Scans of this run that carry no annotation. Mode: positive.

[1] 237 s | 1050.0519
large (over 40%): [129.0536]
medium (10 to 40%): [366.1408	383.2287	403.2281	778.6962	855.4105	896.1463	943.9648	944.0046	963.2623]

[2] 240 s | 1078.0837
large (over 40%): [157.0840]
medium (10 to 40%): [204.0701	1015.9970	1021.6761	1047.7500	1048.3621]
small (up to 10%): [730.8163	911.1675	922.6537	1019.8513]

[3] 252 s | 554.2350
large (over 40%): [277.1806	351.2180]
medium (10 to 40%): [137.0600	138.0607	203.1806	231.1755	249.1833	278.1779	352.2167	369.2399]

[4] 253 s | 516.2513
large (over 40%): [516.2551]
medium (10 to 40%): [128.0375	158.0794	202.0657	212.1086	322.1044	386.8647	451.4854	464.1965	500.6641]

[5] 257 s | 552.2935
large (over 40%): [184.0737]
medium (10 to 40%): [185.0777	258.1148	277.1805	313.0712	364.2052	395.4849	410.8349]
small (up to 10%): [494.7368	518.7484]

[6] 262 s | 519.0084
large (over 40%): [359.9106	442.4889	451.4940	480.4791	498.5055	507.5001	517.3001]
medium (10 to 40%): [395.4853	442.9456	452.0053]

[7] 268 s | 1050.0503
large (over 40%): [129.0515]
medium (10 to 40%): [239.1755	563.8562	818.7966	842.3406	868.4633	884.1756	920.5942	943.9811	947.7410]

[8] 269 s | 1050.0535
large (over 40%): [129.0521]
medium (10 to 40%): [130.0555	189.1270	441.2300	493.1513	498.8974	757.1766	831.1149	874.1616	943.9707]

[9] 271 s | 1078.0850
large (over 40%): [157.0841]
medium (10 to 40%): [157.0462	336.1484	505.2609	542.8090	896.1221	905.7396	944.0134]
small (up to 10%): [158.9162	945.0287]

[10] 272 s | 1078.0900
large (over 40%): [157.0827]
medium (10 to 40%): [153.0603	156.0765	158.0865	680.6668	853.3222	860.5055	899.4142	919.5623	989.6801]

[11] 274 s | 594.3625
large (over 40%): [104.1074	132.1005	558.3404	576.3538	577.3570]
medium (10 to 40%): [178.1075	260.9457	411.2022	414.8446	427.2137]

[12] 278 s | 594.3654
large (over 40%): [558.3377	576.3536	577.3626]
medium (10 to 40%): [104.1077	119.0533	401.3442	420.7265	480.5681	533.3687	594.3652]

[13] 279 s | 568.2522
large (over 40%): [277.1802	351.2172]
medium (10 to 40%): [231.1743	249.1881	250.1979	278.1807	295.1931	352.2193	383.2441]
small (up to 10%): [279.1913]

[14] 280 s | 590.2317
large (over 40%): [405.2249	590.2358]
medium (10 to 40%): [213.7728	273.0652	367.2997	461.3325	470.7544	481.0439	517.7925	576.3541]

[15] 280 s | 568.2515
large (over 40%): [277.1810	351.2170]
medium (10 to 40%): [137.0587	249.1845	278.1815	279.1889	352.2227	383.2448	499.8896]
small (up to 10%): [109.1075]

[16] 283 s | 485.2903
large (over 40%): [412.2818	430.2973]
medium (10 to 40%): [337.2553	413.2869	414.2851	431.3001	435.4303	448.2994	466.3188	470.2984]

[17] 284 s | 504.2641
large (over 40%): [504.2607]
medium (10 to 40%): [330.2165]
small (up to 10%): [107.0880	140.1427	193.0834	228.0523	239.0895	247.1419	250.1797	278.8640]

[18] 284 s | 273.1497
large (over 40%): [107.0872	146.1066	158.9263	159.1171	185.0927	188.0594	198.0978	242.9082	244.1313	253.1395]

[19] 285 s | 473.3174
large (over 40%): [149.0441	473.3196]
medium (10 to 40%): [200.0624	273.1013	289.9426	335.0476	337.1382	350.9101	359.4088	370.0280]

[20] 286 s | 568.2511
large (over 40%): [277.1778	351.2189]
medium (10 to 40%): [184.0747	221.1123	249.1850	278.1872	349.2049	384.2389	385.8557	565.2659]

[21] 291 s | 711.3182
large (over 40%): [711.3170]
medium (10 to 40%): [141.1434	302.2155	370.1238	391.8404	440.9421	557.3540	663.7739	707.8079	709.2900]

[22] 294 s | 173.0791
large (over 40%): [115.9682	116.9350	124.9731	134.9429	138.9521	156.9637	170.9669]
medium (10 to 40%): [97.9912	136.9429	167.0388]

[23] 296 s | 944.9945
large (over 40%): [516.1499	536.2454	587.8154	692.3162	740.3987	792.6091	818.2849	839.8711	859.7064	944.9917]

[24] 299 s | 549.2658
large (over 40%): [549.2692]
medium (10 to 40%): [115.9676	184.0711	223.0729	359.2470	410.0190	439.1614	451.4816	464.8618	481.8083]

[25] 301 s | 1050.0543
large (over 40%): [129.0531]
medium (10 to 40%): [130.0542	337.1128	434.1896	598.3181	783.9427	788.6304]
small (up to 10%): [813.6292	837.8077	941.1794]

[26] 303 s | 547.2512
large (over 40%): [547.2549]
medium (10 to 40%): [277.2115	405.2962	448.3407]
small (up to 10%): [120.0757	298.9205	410.1921	446.8113	465.9007	529.6342]

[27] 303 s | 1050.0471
large (over 40%): [129.0536]
medium (10 to 40%): [373.1933	502.2242	808.6526	868.2591	883.0468	949.7958]
small (up to 10%): [329.1254	547.2050	880.2693]

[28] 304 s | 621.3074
large (over 40%): [563.2220	621.3088]
medium (10 to 40%): [129.0552	145.1029	261.1323	280.1585	299.0753	500.9004	536.7803	603.8905]

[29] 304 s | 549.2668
large (over 40%): [549.2674]
medium (10 to 40%): [115.9620	184.0743	332.1216	339.8700	359.8694	429.8462	439.1719	462.8299	547.2527]

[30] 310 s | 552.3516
large (over 40%): [104.1069	184.0746	534.3459	535.3475	552.3504]
medium (10 to 40%): [91.0594	132.1042	487.8201	506.3714	550.2695]

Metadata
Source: Acropora yongei
Mass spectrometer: maXis
Preparation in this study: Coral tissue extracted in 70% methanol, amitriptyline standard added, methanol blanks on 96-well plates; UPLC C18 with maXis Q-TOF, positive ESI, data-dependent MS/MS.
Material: coral tissue extract
Extract: 70% methanol
Method: C18 UPLC, positive ESI, maXis Q-TOF
Title: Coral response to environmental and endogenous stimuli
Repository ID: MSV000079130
